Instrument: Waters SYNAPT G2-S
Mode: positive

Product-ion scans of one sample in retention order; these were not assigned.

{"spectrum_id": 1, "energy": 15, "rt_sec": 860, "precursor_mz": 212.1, "data": [[71.9, 32], [77.8, 65], [79.0, 80], [103.3, 27], [109.1, 23], [111.4, 100], [150.2, 28], [153.1, 32], [154.1, 53], [157.0, 29], [158.1, 45], [159.0, 72], [171.0, 38], [176.1, 34]]}

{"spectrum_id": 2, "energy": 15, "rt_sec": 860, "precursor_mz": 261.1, "data": [[79.0, 69], [105.0, 100], [109.0, 40], [110.1, 69], [121.0, 67], [139.0, 62], [141.1, 57], [157.0, 67], [165.0, 79], [167.0, 45], [201.2, 66], [209.1, 57], [227.1, 62], [228.1, 43]]}

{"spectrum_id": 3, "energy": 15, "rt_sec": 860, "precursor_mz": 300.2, "data": [[84.1, 38], [91.1, 43], [110.1, 91], [113.1, 62], [120.6, 50], [130.1, 40], [143.1, 38], [149.9, 94], [191.0, 100], [201.0, 59], [202.1, 69], [247.1, 41], [259.3, 46], [279.2, 82]]}

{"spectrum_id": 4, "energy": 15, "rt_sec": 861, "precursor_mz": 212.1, "data": [[79.0, 100], [79.0, 33], [86.1, 47], [97.0, 27], [107.2, 53], [117.0, 33], [135.0, 62], [140.9, 36], [165.0, 95], [176.1, 77]]}

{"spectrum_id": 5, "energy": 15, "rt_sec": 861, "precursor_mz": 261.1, "data": [[61.0, 54], [105.9, 46], [134.9, 59], [140.9, 54], [205.0, 100], [237.2, 37]]}

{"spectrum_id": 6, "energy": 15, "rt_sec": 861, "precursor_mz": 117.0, "data": [[52.9, 43], [53.0, 79], [53.0, 52], [59.7, 63], [68.2, 37], [69.7, 44], [76.5, 95], [79.0, 31], [80.4, 63], [80.5, 48], [81.1, 40], [97.3, 48], [99.8, 40], [100.7, 100]]}

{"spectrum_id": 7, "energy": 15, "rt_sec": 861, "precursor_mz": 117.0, "data": [[58.2, 100], [64.5, 74]]}

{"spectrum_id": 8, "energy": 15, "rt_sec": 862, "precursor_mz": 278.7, "data": [[55.2, 46], [72.2, 50], [79.0, 51], [93.9, 51], [104.5, 100], [129.4, 89], [130.0, 84], [135.0, 49], [138.9, 63], [138.9, 48], [215.1, 77], [235.4, 52], [245.1, 44], [265.4, 60]]}

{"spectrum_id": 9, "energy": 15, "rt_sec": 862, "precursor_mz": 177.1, "data": [[61.0, 18], [63.0, 32], [79.0, 42], [99.0, 54], [103.0, 19], [115.0, 23], [115.0, 29], [117.0, 100], [131.0, 33], [135.0, 15], [158.8, 23], [159.0, 53], [159.4, 26], [174.4, 18]]}

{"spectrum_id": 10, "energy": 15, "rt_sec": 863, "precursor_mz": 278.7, "data": [[70.1, 100], [113.1, 35], [119.6, 41], [138.9, 42], [143.1, 99], [157.0, 42], [171.6, 37], [192.0, 40], [195.0, 32], [201.0, 68], [202.1, 77], [219.1, 58], [238.1, 47], [268.2, 49]]}

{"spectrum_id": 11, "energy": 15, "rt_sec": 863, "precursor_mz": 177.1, "data": [[62.0, 22], [63.0, 24], [79.0, 100], [99.0, 20], [101.0, 41], [101.0, 23], [103.0, 98], [105.0, 37], [107.0, 25], [113.0, 25], [117.0, 22], [133.0, 26], [159.0, 30], [159.0, 49]]}

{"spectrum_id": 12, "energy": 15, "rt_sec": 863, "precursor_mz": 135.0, "data": [[54.9, 100], [55.3, 29], [56.3, 34], [70.1, 43], [73.9, 43], [75.0, 28], [80.1, 29], [81.4, 53], [84.6, 33], [86.6, 36], [87.3, 36], [90.6, 48], [119.3, 52], [129.0, 39]]}

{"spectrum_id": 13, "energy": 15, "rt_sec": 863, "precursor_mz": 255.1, "data": [[64.0, 28], [79.0, 43], [93.0, 28], [109.0, 32], [113.1, 46], [138.9, 37], [139.0, 32], [158.1, 26], [160.0, 34], [172.1, 38], [202.1, 100], [202.1, 49], [238.1, 30], [238.1, 29]]}

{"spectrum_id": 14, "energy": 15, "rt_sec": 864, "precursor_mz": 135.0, "data": [[54.7, 84], [79.0, 93], [86.6, 100]]}

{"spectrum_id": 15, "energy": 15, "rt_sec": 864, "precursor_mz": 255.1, "data": [[70.1, 20], [100.1, 17], [113.1, 35], [138.9, 51], [140.9, 30], [141.9, 22], [157.0, 27], [158.1, 48], [160.0, 25], [176.1, 32], [198.9, 22], [201.1, 24], [202.1, 46], [238.1, 100]]}

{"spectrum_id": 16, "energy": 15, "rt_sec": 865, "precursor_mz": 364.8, "data": [[51.4, 43], [53.6, 32], [83.1, 28], [89.7, 30], [113.1, 100], [117.3, 33], [201.5, 32], [202.1, 49], [238.1, 36], [243.0, 29], [257.8, 53], [264.9, 74], [281.1, 43], [363.2, 59]]}

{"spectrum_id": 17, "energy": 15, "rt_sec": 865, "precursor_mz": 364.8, "data": [[72.8, 32], [113.1, 84], [153.1, 46], [161.4, 100], [202.1, 36], [230.2, 25], [238.1, 25], [265.1, 59], [286.3, 33], [289.1, 36], [305.1, 32], [307.2, 94], [307.5, 62], [348.2, 26]]}

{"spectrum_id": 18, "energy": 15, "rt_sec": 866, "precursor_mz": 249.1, "data": [[54.1, 95], [63.1, 36], [70.1, 43], [116.3, 42], [149.1, 89], [151.6, 39], [167.0, 40], [176.9, 88], [197.2, 44], [200.0, 74], [223.8, 40], [226.3, 100], [231.1, 64], [243.8, 77]]}

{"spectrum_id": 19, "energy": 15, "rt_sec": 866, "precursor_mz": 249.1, "data": [[64.5, 90], [87.1, 49], [97.1, 72], [105.1, 49], [113.1, 85], [144.0, 72], [149.1, 56], [151.6, 100], [173.0, 51], [231.1, 49]]}

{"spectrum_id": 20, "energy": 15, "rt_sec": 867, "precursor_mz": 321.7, "data": [[51.5, 35], [67.5, 30], [81.8, 38], [84.1, 32], [87.1, 41], [97.1, 100], [113.1, 39], [113.1, 50], [166.1, 32], [169.9, 70], [176.3, 32], [184.4, 47], [234.2, 33], [289.1, 30]]}

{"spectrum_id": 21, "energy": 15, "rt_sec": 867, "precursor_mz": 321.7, "data": [[72.0, 57], [87.1, 28], [113.1, 100], [156.1, 62], [164.7, 82], [191.6, 31], [205.1, 30], [206.9, 26], [235.7, 82], [238.1, 30], [245.1, 74], [304.9, 26], [307.2, 42], [321.7, 24]]}

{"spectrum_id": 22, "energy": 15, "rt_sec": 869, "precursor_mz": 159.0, "data": [[63.0, 35], [87.0, 46], [103.0, 100], [113.0, 25], [115.0, 22], [129.0, 15], [131.0, 52], [147.0, 30], [159.0, 23]]}

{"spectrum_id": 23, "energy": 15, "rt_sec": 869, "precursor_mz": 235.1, "data": [[79.0, 9], [87.1, 10], [104.1, 14], [118.0, 21], [118.1, 9], [129.1, 15], [138.9, 100], [157.0, 27], [159.0, 8], [159.0, 16], [165.0, 31], [195.0, 40], [235.0, 25], [235.1, 63]]}

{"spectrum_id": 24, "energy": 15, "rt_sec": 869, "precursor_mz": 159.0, "data": [[63.0, 24], [77.0, 80], [79.0, 44], [85.0, 25], [93.0, 23], [97.0, 40], [101.0, 35], [115.0, 30], [117.0, 51], [119.0, 31], [120.0, 36], [129.1, 26], [141.0, 30], [159.0, 100]]}

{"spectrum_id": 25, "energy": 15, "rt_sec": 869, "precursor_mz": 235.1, "data": [[87.1, 33], [124.0, 22], [126.1, 22], [138.9, 100], [139.9, 53], [157.0, 89], [163.0, 25], [169.1, 20], [175.0, 37], [184.1, 34], [195.0, 19], [201.0, 17], [202.1, 17], [235.1, 46]]}

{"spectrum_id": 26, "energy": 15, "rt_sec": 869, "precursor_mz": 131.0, "data": [[50.7, 51], [52.3, 31], [71.3, 25], [74.7, 39], [74.8, 31], [79.0, 100], [92.7, 25], [97.1, 80], [97.4, 25], [104.0, 51], [108.8, 46], [117.2, 33], [120.1, 38], [128.5, 32]]}

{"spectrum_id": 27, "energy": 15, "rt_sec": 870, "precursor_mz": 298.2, "data": [[68.8, 63], [99.1, 90], [113.1, 100], [158.1, 56], [187.6, 89], [202.1, 62], [223.8, 63], [238.1, 80], [243.2, 68], [243.7, 60], [273.2, 57], [280.1, 89], [281.1, 84], [282.1, 65]]}

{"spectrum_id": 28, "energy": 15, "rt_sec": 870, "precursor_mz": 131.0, "data": [[105.0, 100], [131.0, 28]]}

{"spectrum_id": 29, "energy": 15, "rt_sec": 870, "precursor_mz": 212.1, "data": [[52.6, 62], [55.8, 30], [62.8, 29], [63.6, 68], [69.8, 48], [79.0, 100], [82.5, 60], [98.2, 47], [103.6, 55], [113.0, 33], [122.2, 31], [124.1, 31], [139.7, 33], [148.0, 34]]}

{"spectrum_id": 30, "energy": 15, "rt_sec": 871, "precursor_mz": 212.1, "data": [[59.7, 68], [63.0, 62], [79.0, 46], [89.7, 58], [98.0, 46], [98.1, 42], [102.8, 98], [133.1, 52], [158.1, 72], [168.1, 100], [177.1, 44], [194.1, 74], [195.0, 56], [212.1, 56]]}

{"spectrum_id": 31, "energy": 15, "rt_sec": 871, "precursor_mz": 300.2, "data": [[53.2, 100], [97.9, 57], [100.1, 83], [113.1, 58], [115.5, 49], [137.0, 54], [157.5, 54], [186.2, 86], [225.4, 57], [254.7, 51], [261.4, 65], [262.7, 63], [286.1, 57], [291.2, 59]]}

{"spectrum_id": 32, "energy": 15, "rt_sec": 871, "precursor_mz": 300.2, "data": [[72.1, 46], [99.1, 42], [100.3, 45], [110.1, 64], [113.3, 43], [119.0, 53], [168.1, 100], [220.5, 69], [238.1, 59], [239.1, 49], [256.1, 62], [261.0, 49], [277.7, 49], [300.2, 57]]}

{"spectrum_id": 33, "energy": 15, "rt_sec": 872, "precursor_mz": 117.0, "data": [[52.5, 51], [55.8, 45], [58.4, 29], [59.5, 31], [78.6, 47], [84.4, 59], [84.5, 100], [87.2, 51], [88.9, 33], [100.8, 80], [102.9, 39], [108.6, 32], [112.4, 53]]}

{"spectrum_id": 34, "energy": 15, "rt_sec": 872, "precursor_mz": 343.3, "data": [[50.2, 67], [70.1, 43], [113.1, 63], [113.5, 94], [113.8, 46], [129.9, 53], [152.1, 77], [156.1, 92], [158.1, 61], [230.4, 48], [238.1, 42], [255.2, 42], [263.4, 100], [264.1, 57]]}

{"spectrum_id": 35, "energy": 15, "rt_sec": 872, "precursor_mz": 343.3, "data": [[97.1, 39], [113.1, 100], [124.0, 34], [151.1, 45], [152.1, 34], [163.1, 32], [164.1, 37], [197.0, 35], [216.2, 79], [240.2, 31], [263.8, 31], [324.2, 37], [328.2, 60], [343.3, 43]]}

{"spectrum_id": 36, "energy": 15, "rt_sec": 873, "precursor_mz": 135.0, "data": [[54.8, 40], [69.7, 43], [69.8, 60], [73.8, 53], [78.7, 38], [79.0, 84], [91.7, 55], [93.8, 38], [99.3, 50], [107.0, 100], [108.1, 36], [122.9, 49], [128.7, 36], [132.7, 93]]}

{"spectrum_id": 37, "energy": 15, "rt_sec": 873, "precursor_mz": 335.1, "data": [[105.3, 15], [123.0, 11], [138.9, 100], [139.9, 13], [157.0, 13], [159.0, 16], [191.0, 20], [200.9, 15], [200.9, 12], [201.0, 12], [201.0, 12], [203.0, 19], [219.0, 39], [261.1, 53]]}

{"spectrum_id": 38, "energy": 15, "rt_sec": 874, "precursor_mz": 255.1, "data": [[79.0, 24], [101.2, 31], [108.0, 27], [113.1, 55], [129.3, 22], [138.9, 100], [157.0, 57], [195.0, 26], [202.1, 52], [203.1, 23], [238.1, 72], [241.1, 22], [255.1, 22], [255.1, 27]]}

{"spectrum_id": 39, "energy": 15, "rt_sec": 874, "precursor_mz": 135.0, "data": [[61.6, 24], [79.0, 32], [93.0, 100], [97.0, 32], [113.2, 16]]}

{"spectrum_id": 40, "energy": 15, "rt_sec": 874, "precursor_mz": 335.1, "data": [[79.1, 15], [123.0, 16], [138.9, 100], [139.9, 13], [157.0, 26], [163.0, 39], [165.0, 16], [166.9, 13], [191.0, 22], [195.0, 14], [201.0, 21], [219.0, 49], [261.1, 41], [291.1, 13]]}

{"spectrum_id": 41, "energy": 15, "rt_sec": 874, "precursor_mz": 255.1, "data": [[79.2, 13], [82.1, 22], [100.1, 21], [103.7, 15], [113.1, 25], [136.6, 15], [138.0, 14], [138.9, 45], [154.1, 15], [159.0, 16], [160.0, 26], [181.0, 15], [202.1, 100], [238.1, 18]]}

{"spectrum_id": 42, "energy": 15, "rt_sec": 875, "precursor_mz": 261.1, "data": [[53.0, 45], [75.4, 42], [89.3, 65], [103.0, 56], [119.6, 59], [140.5, 58], [149.0, 58], [163.0, 42], [164.5, 47], [167.0, 60], [174.4, 65], [210.5, 100], [216.1, 65], [238.1, 49]]}

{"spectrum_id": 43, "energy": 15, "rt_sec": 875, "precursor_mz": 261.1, "data": [[50.1, 65], [79.0, 100], [103.1, 32], [108.9, 50], [120.9, 35], [138.9, 53], [141.0, 36], [147.0, 35], [168.5, 78], [170.7, 39], [177.0, 54], [219.1, 35], [227.1, 33], [238.1, 49]]}

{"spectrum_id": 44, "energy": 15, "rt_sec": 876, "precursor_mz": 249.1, "data": [[99.0, 98], [113.1, 44], [116.2, 53], [135.1, 61], [149.5, 54], [170.4, 76], [180.1, 54], [181.1, 76], [209.5, 54], [212.3, 100], [230.4, 56], [231.7, 86], [237.0, 59], [249.1, 71]]}

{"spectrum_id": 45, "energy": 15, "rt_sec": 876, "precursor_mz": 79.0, "data": [[78.6, 100]]}

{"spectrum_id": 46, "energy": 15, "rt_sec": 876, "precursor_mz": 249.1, "data": [[88.2, 46], [94.1, 33], [94.6, 40], [126.1, 58], [231.1, 100], [245.0, 62]]}

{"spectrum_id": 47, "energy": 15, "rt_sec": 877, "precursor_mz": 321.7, "data": [[92.2, 51], [106.2, 40], [113.1, 28], [147.0, 26], [156.1, 30], [186.5, 28], [196.2, 27], [202.1, 28], [238.1, 100], [239.4, 33], [287.7, 26], [294.6, 30], [304.9, 28], [307.2, 33]]}

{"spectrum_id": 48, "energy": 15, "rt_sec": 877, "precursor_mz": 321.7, "data": [[104.1, 29], [113.1, 100], [123.1, 36], [134.6, 75], [184.1, 30], [202.1, 81], [203.1, 31], [207.7, 38], [238.1, 31], [259.5, 31], [271.2, 43], [279.4, 30], [307.2, 35], [309.2, 39]]}

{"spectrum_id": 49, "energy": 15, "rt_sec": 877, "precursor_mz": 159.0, "data": [[64.0, 52], [79.8, 34], [81.6, 38], [93.6, 53], [102.0, 59], [104.3, 98], [115.0, 47], [117.0, 52], [117.0, 38], [127.2, 32], [129.0, 39], [143.0, 47], [150.0, 36], [159.0, 100]]}

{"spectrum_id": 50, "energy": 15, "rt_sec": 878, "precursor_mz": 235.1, "data": [[64.9, 14], [70.8, 11], [79.5, 11], [82.1, 14], [91.1, 14], [105.1, 9], [117.5, 18], [136.1, 13], [138.9, 100], [147.0, 9], [159.9, 9], [165.0, 12], [178.1, 8], [235.1, 46]]}

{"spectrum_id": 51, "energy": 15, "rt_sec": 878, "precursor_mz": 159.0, "data": [[63.0, 100], [79.0, 27], [87.0, 27], [98.8, 38], [101.0, 64], [103.0, 22], [113.0, 36], [115.0, 53], [117.0, 22], [129.0, 49], [130.0, 27], [135.8, 23], [141.0, 52], [159.0, 36]]}

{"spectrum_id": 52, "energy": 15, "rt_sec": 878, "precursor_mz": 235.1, "data": [[88.0, 14], [100.1, 16], [104.1, 17], [113.1, 15], [138.9, 35], [138.9, 100], [149.0, 19], [157.0, 32], [159.0, 17], [160.1, 35], [170.8, 25], [195.0, 35], [202.1, 26], [235.1, 64]]}

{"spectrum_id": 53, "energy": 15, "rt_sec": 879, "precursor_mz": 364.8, "data": [[70.6, 52], [113.1, 100], [139.1, 57], [142.6, 45], [155.5, 41], [177.7, 65], [202.1, 97], [209.3, 41], [231.5, 58], [240.7, 52], [245.1, 44], [281.1, 44], [287.5, 42], [295.5, 50]]}

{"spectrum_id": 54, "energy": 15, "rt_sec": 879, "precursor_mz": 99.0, "data": [[51.8, 24], [99.3, 100]]}

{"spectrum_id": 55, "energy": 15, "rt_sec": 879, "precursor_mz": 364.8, "data": [[118.1, 62], [131.9, 76], [135.4, 64], [136.8, 44], [141.0, 44], [199.9, 44], [205.9, 38], [218.9, 42], [231.5, 92], [234.7, 47], [256.8, 55], [279.1, 60], [292.4, 37], [307.2, 100]]}

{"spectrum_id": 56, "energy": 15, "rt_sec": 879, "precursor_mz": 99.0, "data": [[87.9, 100]]}

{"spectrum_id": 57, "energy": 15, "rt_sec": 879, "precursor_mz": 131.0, "data": [[54.8, 88], [59.2, 76], [61.3, 100], [61.4, 46], [76.2, 86], [79.0, 51], [80.0, 69], [85.1, 47], [92.9, 57], [111.0, 92], [117.9, 59], [121.1, 92], [125.0, 57], [125.4, 61]]}

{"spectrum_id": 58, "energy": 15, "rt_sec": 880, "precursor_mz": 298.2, "data": [[84.1, 38], [86.1, 53], [100.1, 35], [113.1, 73], [172.1, 53], [176.1, 32], [184.1, 31], [202.1, 29], [202.1, 47], [208.2, 51], [238.1, 53], [239.2, 39], [249.6, 29], [256.1, 100]]}

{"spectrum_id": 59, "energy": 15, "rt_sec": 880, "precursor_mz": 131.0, "data": [[93.6, 79], [113.0, 60], [116.5, 100]]}

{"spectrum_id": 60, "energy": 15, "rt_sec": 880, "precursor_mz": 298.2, "data": [[113.1, 100], [158.1, 35], [176.1, 54], [202.1, 85], [204.1, 25], [211.1, 28], [212.4, 26], [238.1, 28], [238.1, 64], [270.7, 26], [284.1, 40], [285.3, 35], [293.7, 34], [298.2, 40]]}

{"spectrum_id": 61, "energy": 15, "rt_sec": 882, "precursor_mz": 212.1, "data": [[79.0, 38], [81.1, 44], [110.1, 45], [113.1, 26], [119.0, 34], [126.5, 50], [127.5, 17], [134.0, 18], [135.0, 100], [156.1, 27], [176.1, 56], [189.1, 27], [212.1, 55]]}

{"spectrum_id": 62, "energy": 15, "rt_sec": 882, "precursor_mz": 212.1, "data": [[70.1, 34], [79.0, 18], [80.0, 100], [81.0, 51], [103.0, 30], [116.0, 19], [127.1, 22], [130.7, 34], [134.1, 35], [151.1, 18], [151.1, 28], [202.1, 42]]}

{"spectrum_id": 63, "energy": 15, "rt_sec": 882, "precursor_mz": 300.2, "data": [[84.0, 28], [87.1, 29], [107.3, 33], [113.2, 100], [170.9, 32], [194.5, 29], [197.7, 44], [208.5, 37], [237.1, 28], [242.7, 47], [253.2, 33], [274.5, 70], [281.1, 31], [289.0, 34]]}

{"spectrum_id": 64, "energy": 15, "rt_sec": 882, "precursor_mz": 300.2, "data": [[70.1, 32], [71.1, 61], [88.1, 34], [113.1, 55], [115.8, 32], [143.1, 35], [169.0, 45], [173.2, 39], [176.6, 42], [177.5, 39], [193.1, 100], [211.1, 65], [236.1, 39], [249.2, 61]]}

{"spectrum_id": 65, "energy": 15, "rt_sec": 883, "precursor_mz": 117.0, "data": [[50.4, 42], [70.7, 100], [73.9, 36], [76.2, 72], [86.2, 43], [91.7, 63], [96.7, 44]]}

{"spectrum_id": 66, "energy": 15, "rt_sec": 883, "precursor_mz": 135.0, "data": [[55.3, 96], [55.5, 69], [58.5, 53], [59.1, 33], [59.2, 100], [62.9, 47], [64.2, 58], [76.3, 53], [79.0, 43], [95.5, 30], [101.1, 38], [106.7, 49], [107.9, 68], [114.1, 36]]}

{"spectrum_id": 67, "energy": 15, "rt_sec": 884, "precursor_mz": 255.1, "data": [[79.0, 100], [100.1, 41], [106.1, 48], [113.1, 91], [115.1, 46], [138.9, 77], [139.9, 33], [157.0, 58], [158.0, 56], [159.0, 45], [202.1, 70], [219.1, 30], [228.0, 28], [238.1, 77]]}

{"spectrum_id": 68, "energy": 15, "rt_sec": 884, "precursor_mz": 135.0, "data": [[135.0, 100]]}

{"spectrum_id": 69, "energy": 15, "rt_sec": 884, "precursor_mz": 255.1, "data": [[79.0, 42], [87.1, 27], [100.1, 36], [106.8, 19], [113.1, 48], [117.8, 22], [126.1, 18], [139.0, 27], [159.0, 18], [160.0, 26], [202.1, 100], [203.1, 19], [238.1, 47], [255.1, 34]]}

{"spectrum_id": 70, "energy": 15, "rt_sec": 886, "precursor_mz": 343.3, "data": [[51.3, 53], [87.1, 84], [113.1, 96], [191.8, 45], [202.1, 49], [206.3, 100], [211.0, 54], [219.0, 48], [242.8, 48], [266.1, 64], [270.6, 48], [281.6, 58], [286.7, 46], [311.8, 87]]}

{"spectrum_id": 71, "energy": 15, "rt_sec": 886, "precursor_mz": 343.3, "data": [[111.1, 91], [113.1, 62], [135.0, 50], [137.1, 65], [151.1, 62], [208.1, 79], [217.2, 100], [242.9, 49], [244.2, 49], [262.2, 57], [263.2, 59], [281.1, 50], [328.2, 62], [328.4, 69]]}

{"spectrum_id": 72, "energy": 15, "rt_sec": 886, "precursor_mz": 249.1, "data": [[56.8, 31], [66.3, 100], [66.9, 39], [67.3, 31], [68.2, 62], [74.0, 54], [99.8, 36], [138.1, 30], [164.8, 34], [199.1, 83], [212.7, 32], [215.0, 37], [215.5, 28], [249.1, 66]]}

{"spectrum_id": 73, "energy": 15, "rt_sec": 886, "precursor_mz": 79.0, "data": [[54.0, 83], [75.0, 100]]}

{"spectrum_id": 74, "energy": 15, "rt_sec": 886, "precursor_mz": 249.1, "data": [[119.4, 10], [160.4, 41], [170.0, 19], [182.7, 12], [205.2, 100], [233.8, 24]]}

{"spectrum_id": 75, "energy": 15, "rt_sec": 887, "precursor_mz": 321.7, "data": [[84.1, 58], [96.7, 46], [97.5, 44], [110.1, 53], [113.1, 46], [121.0, 54], [156.1, 56], [187.9, 47], [202.1, 56], [279.1, 46], [302.2, 45], [303.2, 61], [307.2, 100], [308.2, 52]]}

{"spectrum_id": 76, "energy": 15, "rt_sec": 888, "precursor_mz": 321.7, "data": [[98.1, 25], [100.1, 24], [113.1, 50], [114.1, 22], [134.6, 24], [145.0, 22], [160.5, 22], [170.1, 24], [238.1, 22], [264.1, 25], [279.1, 28], [288.0, 22], [307.2, 100], [322.1, 24]]}

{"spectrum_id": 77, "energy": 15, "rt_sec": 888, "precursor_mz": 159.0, "data": [[70.2, 42], [87.0, 44], [87.0, 57], [87.5, 63], [99.9, 40], [102.0, 39], [117.0, 53], [127.5, 40], [130.0, 40], [131.0, 89], [133.1, 32], [135.0, 34], [136.0, 100], [143.5, 49]]}

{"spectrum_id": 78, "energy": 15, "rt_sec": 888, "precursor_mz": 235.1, "data": [[81.1, 26], [100.1, 29], [111.1, 37], [120.9, 34], [123.0, 18], [138.9, 100], [157.0, 39], [161.1, 21], [165.0, 26], [166.9, 15], [196.0, 42], [216.7, 21], [227.5, 13], [235.1, 69]]}

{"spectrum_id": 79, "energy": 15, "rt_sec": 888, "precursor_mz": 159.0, "data": [[63.0, 34], [89.0, 100], [91.6, 61], [96.9, 61], [97.0, 42], [101.0, 42], [107.0, 64], [113.0, 75], [115.0, 44], [117.0, 68], [129.0, 56], [130.0, 39], [131.0, 82], [141.0, 81]]}

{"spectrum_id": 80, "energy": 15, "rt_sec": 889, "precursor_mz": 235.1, "data": [[79.1, 24], [138.9, 100], [139.2, 25], [141.0, 16], [155.0, 27], [163.0, 17], [165.1, 22], [177.0, 16], [183.0, 20], [189.0, 16], [191.0, 15], [202.1, 24], [224.9, 14], [235.1, 51]]}

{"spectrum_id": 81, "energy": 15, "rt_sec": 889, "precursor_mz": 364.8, "data": [[113.1, 58], [139.2, 50], [167.3, 53], [209.6, 50], [221.4, 60], [233.9, 48], [241.2, 47], [257.0, 46], [269.2, 64], [279.1, 100], [279.8, 75], [280.1, 58], [313.7, 46], [360.0, 50]]}

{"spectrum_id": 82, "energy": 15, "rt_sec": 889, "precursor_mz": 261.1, "data": [[65.9, 60], [79.0, 45], [85.0, 90], [96.1, 47], [104.9, 68], [123.0, 74], [142.8, 39], [155.0, 79], [165.0, 47], [177.0, 68], [185.0, 61], [204.7, 100], [226.1, 68], [246.1, 66]]}

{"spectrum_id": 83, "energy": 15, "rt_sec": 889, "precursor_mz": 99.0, "data": [[50.7, 100]]}

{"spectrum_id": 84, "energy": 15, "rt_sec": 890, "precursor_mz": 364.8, "data": [[79.0, 82], [113.1, 82], [131.1, 61], [156.1, 68], [161.1, 59], [189.0, 66], [199.2, 80], [202.1, 100], [238.1, 75], [259.3, 62], [267.1, 68], [279.1, 82], [313.2, 64], [339.1, 66]]}

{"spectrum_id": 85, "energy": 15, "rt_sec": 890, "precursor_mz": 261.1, "data": [[79.1, 41], [103.0, 38], [123.1, 100], [138.0, 58], [143.1, 40], [191.0, 38], [199.8, 50], [218.9, 45], [241.0, 40], [241.1, 38]]}

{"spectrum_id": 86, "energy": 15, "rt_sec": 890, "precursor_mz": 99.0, "data": [[59.7, 100], [87.4, 70]]}

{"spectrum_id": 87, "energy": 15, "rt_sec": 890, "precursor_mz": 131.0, "data": [[58.7, 56], [62.9, 75], [74.0, 76], [75.6, 47], [83.2, 78], [87.3, 51], [88.7, 51], [90.9, 34], [107.0, 66], [108.1, 37], [113.0, 36], [116.1, 32], [126.2, 100], [131.2, 54]]}

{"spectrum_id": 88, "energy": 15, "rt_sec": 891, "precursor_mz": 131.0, "data": [[63.0, 56], [68.1, 100], [72.6, 56], [113.0, 53]]}

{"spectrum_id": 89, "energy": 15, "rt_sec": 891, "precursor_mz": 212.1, "data": [[51.4, 34], [107.0, 33], [109.3, 48], [117.0, 42], [118.0, 55], [133.3, 69], [140.9, 37], [146.9, 41], [157.0, 66], [158.1, 38], [165.0, 40], [172.1, 52], [176.0, 32], [201.1, 100]]}

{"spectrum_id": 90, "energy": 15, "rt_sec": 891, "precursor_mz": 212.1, "data": [[79.0, 86], [84.7, 53], [85.0, 29], [111.0, 37], [117.0, 72], [119.9, 47], [134.9, 29], [144.2, 22], [159.0, 22], [160.0, 32], [176.1, 100], [203.2, 28]]}

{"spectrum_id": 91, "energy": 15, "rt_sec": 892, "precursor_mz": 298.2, "data": [[60.3, 50], [73.8, 55], [92.3, 100], [119.1, 65], [130.1, 92], [169.8, 61], [172.1, 65], [202.1, 74], [217.6, 87], [238.1, 87], [239.1, 79], [269.7, 56], [272.1, 51], [272.1, 56]]}
